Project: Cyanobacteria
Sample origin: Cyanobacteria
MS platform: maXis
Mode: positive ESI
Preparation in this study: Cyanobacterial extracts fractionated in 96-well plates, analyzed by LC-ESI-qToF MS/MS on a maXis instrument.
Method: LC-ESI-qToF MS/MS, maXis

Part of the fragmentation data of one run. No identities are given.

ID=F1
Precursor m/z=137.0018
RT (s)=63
m/z  relative abundance
97.995  100
116.006  63
106.998  54
90.984  15
98.990  15
89.977  10
91.981  9
108.001  9
108.998  8
105.978  7

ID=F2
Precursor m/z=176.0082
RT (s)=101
m/z  relative abundance
137.001  100
106.999  64
97.994  53
146.006  45
116.005  34
137.998  31
101.002  21
147.005  15
100.074  12
136.898  10

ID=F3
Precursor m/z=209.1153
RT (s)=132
m/z  relative abundance
209.115  100
151.073  21
162.973  16
166.999  12
191.099  12
182.066  9
134.986  8
130.063  8
97.992  8
169.945  8

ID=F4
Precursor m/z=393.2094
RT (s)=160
m/z  relative abundance
393.210  100
209.113  86
205.936  11
320.141  11
272.060  10
155.084  10
207.103  9
221.123  9
210.121  9
302.103  9

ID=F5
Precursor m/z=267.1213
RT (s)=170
m/z  relative abundance
267.118  100
191.108  22
249.149  22
218.090  21
165.094  21
131.082  20
265.145  18
193.083  18
227.101  13
251.116  13

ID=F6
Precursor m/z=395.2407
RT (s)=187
m/z  relative abundance
395.241  100
393.221  21
231.134  16
164.982  15
393.187  12
189.049  11
203.104  9
233.053  8
279.144  8
131.097  8

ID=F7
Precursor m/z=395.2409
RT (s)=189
m/z  relative abundance
395.240  100
393.223  22
180.092  13
388.157  12
161.097  12
267.120  11
279.160  11
254.097  10
393.167  10
319.148  9

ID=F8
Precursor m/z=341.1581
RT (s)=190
m/z  relative abundance
341.158  100
237.108  26
240.236  8
339.188  8
261.107  8
227.097  7
323.191  7
291.193  7
181.119  7
263.127  7

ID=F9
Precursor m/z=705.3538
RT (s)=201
m/z  relative abundance
365.193  100
207.099  36
366.195  13
363.151  10
319.151  9
208.104  7
261.149  6
211.066  5
347.180  5
381.152  4

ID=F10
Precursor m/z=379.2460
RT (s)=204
m/z  relative abundance
379.244  100
377.229  18
303.075  16
377.195  13
223.062  12
335.123  11
157.130  10
347.161  10
229.162  10
151.075  9

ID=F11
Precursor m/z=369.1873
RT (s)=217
m/z  relative abundance
369.188  100
289.178  14
367.208  13
325.134  12
271.170  10
211.074  9
149.100  9
181.132  8
271.122  8
255.132  8

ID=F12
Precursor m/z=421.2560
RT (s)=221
m/z  relative abundance
377.193  100
217.102  75
309.219  69
355.183  69
419.247  69
119.083  68
224.117  66
397.149  66
408.650  66
419.226  66

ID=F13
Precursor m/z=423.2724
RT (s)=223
m/z  relative abundance
423.272  100
141.089  15
421.188  10
421.261  9
129.075  8
145.115  8
266.125  8
157.066  7
382.143  7
209.075  7

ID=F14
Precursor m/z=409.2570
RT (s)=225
m/z  relative abundance
409.257  100
211.094  11
323.183  8
221.152  8
333.201  8
117.069  6
239.162  6
215.105  6
407.237  6
199.164  5

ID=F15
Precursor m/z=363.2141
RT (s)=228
m/z  relative abundance
363.214  100
345.203  92
319.149  31
361.239  23
287.160  18
283.076  17
346.209  16
361.199  14
155.089  13
361.305  12

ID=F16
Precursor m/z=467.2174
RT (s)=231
m/z  relative abundance
467.216  100
234.109  16
99.043  3
465.217  1
235.114  1
167.101  1
212.132  1
191.143  1
256.095  1
157.098  1

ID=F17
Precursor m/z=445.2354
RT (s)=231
m/z  relative abundance
212.129  100
213.131  14
99.044  12
347.196  7
184.133  6
234.113  4
348.200  3
214.133  2

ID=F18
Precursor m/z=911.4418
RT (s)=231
m/z  relative abundance
467.215  100
468.218  28
234.109  23
469.220  8
212.128  6
911.439  4
235.111  4
256.093  3
437.194  3
183.010  2

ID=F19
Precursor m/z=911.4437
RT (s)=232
m/z  relative abundance
467.215  100
468.218  30
234.110  19
469.220  6
911.433  5
235.113  5
212.127  4
256.093  2

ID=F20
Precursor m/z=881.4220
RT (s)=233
m/z  relative abundance
467.216  100
468.220  43
234.108  33
303.124  16
256.090  14
237.090  13
270.163  13
373.081  12
393.189  12
67.068  12

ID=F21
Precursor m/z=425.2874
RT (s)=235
m/z  relative abundance
425.289  100
211.094  17
423.268  15
339.214  10
423.224  6
237.181  5
315.165  4
345.162  4
331.189  4
201.056  3

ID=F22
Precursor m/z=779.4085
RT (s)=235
m/z  relative abundance
467.214  100
234.110  42
468.217  36
469.218  12
212.126  8
425.288  7
235.117  6
381.201  5
184.136  5
415.212  4

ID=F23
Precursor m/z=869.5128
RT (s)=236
m/z  relative abundance
467.215  100
234.111  27
468.219  25
425.286  16
469.220  11
423.280  8
437.207  5
426.291  5
235.113  4
211.097  4

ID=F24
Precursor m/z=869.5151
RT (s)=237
m/z  relative abundance
467.216  100
468.219  39
234.110  35
425.284  17
211.093  15
426.294  14
212.128  8
469.222  5
256.099  5
423.277  5

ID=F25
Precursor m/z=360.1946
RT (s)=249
m/z  relative abundance
360.194  100
131.087  10
357.209  9
161.092  8
147.114  7
152.060  7
107.094  6
151.070  6
157.099  6
133.065  6

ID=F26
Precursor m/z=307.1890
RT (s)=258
m/z  relative abundance
207.099  100
307.190  21
305.160  19
247.132  19
264.195  15
177.052  15
175.108  12
208.102  7
219.136  7
178.058  6

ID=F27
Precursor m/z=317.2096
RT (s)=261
m/z  relative abundance
317.208  100
246.157  16
247.134  11
315.223  8
157.098  6
315.192  6
147.114  5
245.151  5
291.172  5
288.174  5

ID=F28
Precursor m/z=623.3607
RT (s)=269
m/z  relative abundance
317.208  100
331.188  71
333.175  42
245.115  36
332.188  27
205.086  25
318.211  22
299.198  16
313.172  15
325.197  14

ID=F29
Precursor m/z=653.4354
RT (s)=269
m/z  relative abundance
345.240  100
346.245  25
331.188  11
333.192  11
245.113  11
347.250  10
332.188  10
317.212  9
241.072  7
155.181  6

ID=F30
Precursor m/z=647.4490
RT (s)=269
m/z  relative abundance
345.239  100
325.200  51
339.193  39
353.171  18
355.159  18
332.138  16
322.242  15
323.155  13
349.271  12
346.238  11

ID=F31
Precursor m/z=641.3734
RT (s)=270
m/z  relative abundance
345.240  100
331.185  41
346.243  29
245.115  20
317.208  19
332.189  17
349.152  16
333.176  13
347.241  13
331.139  12

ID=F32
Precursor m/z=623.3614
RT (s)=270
m/z  relative abundance
317.210  100
318.210  36
331.186  31
333.177  23
329.147  21
313.174  18
245.115  15
315.163  14
205.082  13
332.188  12

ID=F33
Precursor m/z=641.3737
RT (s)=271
m/z  relative abundance
345.241  100
331.187  41
205.085  28
331.138  25
346.241  23
317.204  21
347.149  19
332.193  15
245.115  13
349.150  13

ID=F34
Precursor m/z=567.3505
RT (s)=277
m/z  relative abundance
567.353  100
353.156  41
211.094  37
193.082  17
339.159  15
354.157  15
565.249  12
316.160  12
299.153  12
345.002  11

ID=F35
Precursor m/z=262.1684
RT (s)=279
m/z  relative abundance
225.185  100
199.105  47
197.192  43
221.153  38
134.959  35
231.773  33
161.102  32
241.103  31
95.090  30
171.069  30

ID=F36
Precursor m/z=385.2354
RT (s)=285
m/z  relative abundance
385.234  100
383.217  13
149.096  10
364.227  10
261.120  10
137.059  9
173.089  9
159.050  9
235.144  9
219.104  8

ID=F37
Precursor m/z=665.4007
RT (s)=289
m/z  relative abundance
355.185  100
356.188  29
268.141  20
333.199  17
337.174  14
357.199  14
267.133  12
227.107  11
359.214  10
336.255  9

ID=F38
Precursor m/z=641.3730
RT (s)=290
m/z  relative abundance
333.204  100
246.159  22
334.207  16
207.099  9
287.161  9
336.249  6
315.193  5
331.155  3
205.123  2
247.164  2

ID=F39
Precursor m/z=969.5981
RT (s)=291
m/z  relative abundance
331.158  100
349.169  81
291.126  48
659.382  28
279.126  26
367.179  22
350.170  22
332.161  19
251.093  17
261.114  16

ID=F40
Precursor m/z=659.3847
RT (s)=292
m/z  relative abundance
331.156  100
349.168  76
291.127  52
279.125  49
261.118  39
211.060  35
280.128  33
350.180  28
332.159  27
367.184  26

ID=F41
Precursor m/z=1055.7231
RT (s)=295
m/z  relative abundance
539.355  100
325.163  46
540.361  37
541.362  8
326.165  7

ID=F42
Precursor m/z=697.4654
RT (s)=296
m/z  relative abundance
327.230  100
387.250  60
328.232  18
336.251  17
388.253  16
333.202  4
389.256  3
337.254  3

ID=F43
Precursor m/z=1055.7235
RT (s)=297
m/z  relative abundance
539.355  100
325.163  34
540.359  28
541.361  10
326.164  7

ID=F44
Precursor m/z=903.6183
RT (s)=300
m/z  relative abundance
539.355  100
325.163  63
540.360  25
326.166  12
541.362  8
327.168  2
237.181  2

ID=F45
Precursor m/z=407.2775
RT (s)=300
m/z  relative abundance
407.278  100
333.204  15
237.182  10
240.057  8
207.112  8
133.065  7
239.182  7
405.272  7
215.057  6
216.054  6

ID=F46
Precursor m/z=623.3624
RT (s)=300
m/z  relative abundance
315.192  100
349.174  27
336.250  26
275.200  15
316.195  15
623.362  14
221.115  12
247.129  12
207.095  12
257.191  11

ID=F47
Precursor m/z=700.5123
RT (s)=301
m/z  relative abundance
327.229  100
336.250  92
387.250  54
328.231  35
388.252  28
337.253  20
333.202  6
389.252  5
315.193  4
247.130  3

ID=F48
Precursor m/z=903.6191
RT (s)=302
m/z  relative abundance
539.355  100
325.163  62
540.358  34
326.165  16
541.357  5
327.166  3
193.085  3
407.274  2

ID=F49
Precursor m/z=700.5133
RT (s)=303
m/z  relative abundance
336.251  100
327.229  56
387.249  46
337.250  28
328.232  20
388.254  15
333.206  7
338.251  7
247.128  4
221.157  3

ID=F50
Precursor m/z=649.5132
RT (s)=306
m/z  relative abundance
336.251  100
337.237  47
338.240  12
341.212  6
357.199  4
315.195  3
387.241  2

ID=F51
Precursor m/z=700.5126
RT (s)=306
m/z  relative abundance
336.251  100
337.238  48
387.250  27
388.254  8
327.232  8
338.238  7
333.205  4
328.228  4
359.218  4
339.199  3

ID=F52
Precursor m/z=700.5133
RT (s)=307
m/z  relative abundance
336.251  100
337.238  40
387.250  18
388.253  8
338.240  7
327.230  7
339.240  3
700.516  2

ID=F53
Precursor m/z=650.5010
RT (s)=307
m/z  relative abundance
336.251  100
337.238  47
338.239  13
315.192  4
339.238  4
341.211  3
318.240  2
342.209  2
335.236  2
319.247  2

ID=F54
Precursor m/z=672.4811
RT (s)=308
m/z  relative abundance
336.250  100
359.217  72
337.239  50
360.226  21
338.238  19
361.232  19
357.203  13
358.209  8
339.177  8
593.279  7

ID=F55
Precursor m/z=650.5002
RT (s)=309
m/z  relative abundance
336.250  100
337.236  35
338.240  11
341.207  3
315.194  3
316.198  3
387.248  3
339.243  3
357.200  3
177.140  3

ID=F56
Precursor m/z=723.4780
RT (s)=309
m/z  relative abundance
359.219  100
407.276  41
387.252  34
360.222  28
408.281  13
357.200  13
237.178  11
327.228  10
389.254  9
363.213  8

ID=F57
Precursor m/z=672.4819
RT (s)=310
m/z  relative abundance
336.250  100
359.219  98
337.243  52
360.224  25
361.233  22
362.240  20
338.240  12
357.204  11
339.252  9
318.242  8

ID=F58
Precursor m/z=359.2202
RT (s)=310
m/z  relative abundance
359.220  100
357.204  11
230.127  10
311.161  10
271.131  7
189.089  4
193.083  4
339.167  3
187.109  3
272.130  3

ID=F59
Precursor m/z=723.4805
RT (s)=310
m/z  relative abundance
359.219  100
407.275  31
360.222  27
387.250  23
361.231  15
327.231  13
388.253  12
357.203  10
363.216  8
408.277  6

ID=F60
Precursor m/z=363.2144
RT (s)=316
m/z  relative abundance
363.214  100
361.235  43
283.078  10
225.123  9
177.092  9
298.172  9
139.113  8
213.127  8
331.805  7
147.129  7

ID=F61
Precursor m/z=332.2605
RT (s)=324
m/z  relative abundance
300.232  100
105.071  26
301.237  16
106.071  15
145.101  13
269.232  13
207.107  12
332.260  11
239.013  10
131.050  9

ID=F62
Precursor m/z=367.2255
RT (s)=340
m/z  relative abundance
367.225  100
365.136  61
349.213  8
350.224  6
365.209  6
306.119  4
263.108  4
183.074  4
171.120  4
197.090  4

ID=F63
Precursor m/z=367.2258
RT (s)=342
m/z  relative abundance
367.224  100
365.136  68
349.215  17
365.203  9
287.133  4
281.981  4
350.212  4
119.087  3
324.275  3
354.097  3

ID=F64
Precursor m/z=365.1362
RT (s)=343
m/z  relative abundance
365.136  100
363.247  15
349.211  8
350.222  4
287.138  3
327.231  3
349.158  3
304.130  3
319.266  2
345.208  2

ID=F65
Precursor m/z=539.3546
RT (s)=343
m/z  relative abundance
539.356  100
325.160  48
537.338  41
199.056  27
323.147  24
326.165  13
324.151  12
251.130  9
155.086  6
217.093  6

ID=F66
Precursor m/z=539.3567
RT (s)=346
m/z  relative abundance
539.357  100
325.162  18
537.340  12
199.058  7
326.167  3
323.148  2
498.487  1
324.152  1
489.488  1
200.061  1

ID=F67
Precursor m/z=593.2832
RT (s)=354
m/z  relative abundance
593.281  100
355.165  19
521.266  15
296.148  9
356.172  9
427.211  9
591.413  9
327.228  8
395.173  8
145.069  7

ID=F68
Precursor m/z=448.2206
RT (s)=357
m/z  relative abundance
448.222  100
250.172  19
161.112  15
229.113  15
391.175  14
141.169  12
418.103  12
383.163  12
382.166  12
197.194  12

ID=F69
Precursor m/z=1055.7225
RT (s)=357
m/z  relative abundance
539.355  100
540.357  27
325.164  16
541.359  12
326.166  4
245.147  2
539.763  2
593.299  2
367.009  2
538.824  2

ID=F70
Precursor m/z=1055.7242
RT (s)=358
m/z  relative abundance
539.356  100
540.356  35
325.161  24
541.364  10
326.165  4
327.160  3
293.149  2

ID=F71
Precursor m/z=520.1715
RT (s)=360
m/z  relative abundance
520.173  100
286.104  25
439.281  12
440.283  8
441.295  8
517.286  7
347.184  7
381.178  7
460.153  7
179.113  6

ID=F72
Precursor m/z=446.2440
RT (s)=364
m/z  relative abundance
446.242  100
399.191  8
164.074  6
241.109  6
411.264  6
324.196  6
266.840  5
425.169  5
400.185  5
415.154  5

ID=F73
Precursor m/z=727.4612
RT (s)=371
m/z  relative abundance
727.462  100
383.220  19
342.122  11
383.008  11
367.231  11
681.358  11
451.230  10
301.154  10
279.072  10
158.879  9

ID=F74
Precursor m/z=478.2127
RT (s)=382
m/z  relative abundance
478.213  100
179.180  11
323.229  9
215.069  9
314.194  9
162.091  8
167.011  8
173.010  8
295.895  8
277.126  8

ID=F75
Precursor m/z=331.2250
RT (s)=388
m/z  relative abundance
331.225  100
329.246  32
289.145  24
245.157  10
233.130  9
259.174  9
307.155  8
290.147  7
313.173  7
253.170  7

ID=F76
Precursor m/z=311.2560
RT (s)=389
m/z  relative abundance
311.255  100
309.241  23
309.129  2
309.208  2
242.775  2
235.163  2
165.031  2
251.078  2
186.839  2
305.307  2

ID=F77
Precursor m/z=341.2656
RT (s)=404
m/z  relative abundance
341.267  100
301.142  6
133.097  5
249.193  5
131.087  5
163.152  5
207.102  5
135.125  4
206.139  4
135.081  4

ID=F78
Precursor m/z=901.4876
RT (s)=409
m/z  relative abundance
462.238  100
464.236  30
463.241  29
465.240  9

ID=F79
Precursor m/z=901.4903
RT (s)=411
m/z  relative abundance
462.239  100
464.236  25
463.242  21
465.239  6

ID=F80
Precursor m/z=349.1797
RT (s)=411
m/z  relative abundance
309.204  100
349.180  16
310.203  15
220.000  6
157.805  5
213.065  5
45.051  5
278.124  5
156.109  4
191.179  4

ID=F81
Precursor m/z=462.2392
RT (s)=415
m/z  relative abundance
462.239  100
250.175  1
426.266  1
162.090  1
315.161  1
213.068  1
460.347  1
153.050  1
173.050  1
459.337  1

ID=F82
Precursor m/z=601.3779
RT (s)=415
m/z  relative abundance
318.240  100
311.255  59
309.202  43
312.259  36
319.243  29
315.160  27
333.170  13
601.372  12
321.174  9
313.259  7

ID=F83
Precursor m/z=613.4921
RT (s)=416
m/z  relative abundance
318.238  100
319.240  26
325.177  11
331.134  8
316.247  7
356.280  7
315.164  7
548.318  7
145.098  6
231.176  6

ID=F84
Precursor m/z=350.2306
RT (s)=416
m/z  relative abundance
309.204  100
310.206  20
348.287  11
135.026  7
121.098  7
109.881  7
183.114  7
347.681  6
151.093  6
111.111  6

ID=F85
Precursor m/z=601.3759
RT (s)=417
m/z  relative abundance
311.252  100
309.205  53
312.259  50
318.238  32
315.158  21
319.246  13
309.114  12
169.121  10
199.167  9
475.250  9

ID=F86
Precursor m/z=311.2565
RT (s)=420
m/z  relative abundance
311.255  100
309.204  48
230.898  3
133.159  2
267.917  2
248.900  2
250.971  2
267.208  2
305.771  2
135.016  2

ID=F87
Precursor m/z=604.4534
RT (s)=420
m/z  relative abundance
311.256  100
309.202  36
312.256  27
310.210  22
319.250  17
318.238  13
513.607  13
471.120  11
296.251  10
257.202  10

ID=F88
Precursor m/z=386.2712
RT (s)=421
m/z  relative abundance
309.202  100
310.203  25
311.253  12
327.865  11
135.083  10
115.942  9
149.095  9
309.247  9
219.098  9
325.215  9

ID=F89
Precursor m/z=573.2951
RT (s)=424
m/z  relative abundance
573.292  100
311.257  33
286.309  20
312.264  12
284.074  8
254.108  7
172.924  7
310.841  7
449.291  7
323.229  6

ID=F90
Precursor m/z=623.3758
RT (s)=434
m/z  relative abundance
623.374  100
367.174  32
226.950  20
620.429  15
311.262  12
525.437  8
421.136  8
199.074  8
257.102  8
335.907  8

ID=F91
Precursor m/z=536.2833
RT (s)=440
m/z  relative abundance
536.283  100
447.257  8
309.132  7
519.237  6
493.255  6
311.257  6
488.162  5
237.104  4
288.925  4
332.955  4

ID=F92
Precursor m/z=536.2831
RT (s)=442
m/z  relative abundance
536.284  100
447.259  6
309.128  6
144.102  5
311.256  5
493.259  5
275.155  5
533.323  4
250.139  4
312.267  4

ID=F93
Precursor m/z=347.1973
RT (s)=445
m/z  relative abundance
347.195  100
309.212  11
93.028  7
151.095  7
141.077  6
211.127  6
341.169  6
304.161  6
197.871  6
313.204  5

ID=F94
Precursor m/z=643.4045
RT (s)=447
m/z  relative abundance
341.177  100
342.182  25
640.426  12
343.179  7
133.090  7
350.693  7
205.054  7
469.204  6
569.267  6
473.308  6

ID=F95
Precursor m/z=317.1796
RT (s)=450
m/z  relative abundance
317.178  100
279.234  18
123.115  9
209.088  9
95.085  8
171.032  7
315.219  7
188.117  6
121.100  6
50.977  6

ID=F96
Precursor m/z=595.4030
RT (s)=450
m/z  relative abundance
317.179  100
318.182  23
335.188  16
336.193  8
319.187  5
595.397  4
337.192  2
302.202  2
255.188  2

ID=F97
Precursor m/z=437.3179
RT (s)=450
m/z  relative abundance
317.178  100
279.229  36
318.180  29
335.188  15
336.187  7
223.168  5
123.117  5
145.101  5
319.184  4
84.071  4

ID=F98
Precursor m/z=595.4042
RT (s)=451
m/z  relative abundance
317.178  100
318.182  26
335.190  17
321.176  5
336.196  4
319.185  3
301.204  3
164.988  2
335.238  2

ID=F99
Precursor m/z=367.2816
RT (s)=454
m/z  relative abundance
367.282  100
323.193  19
365.207  14
301.140  14
283.134  12
365.142  9
204.152  9
286.310  9
328.154  9
241.029  8

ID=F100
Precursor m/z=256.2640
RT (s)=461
m/z  relative abundance
256.264  100
214.012  3
237.186  2
195.140  2
199.158  2
109.100  2
116.103  2
172.082  1
196.907  1
239.145  1
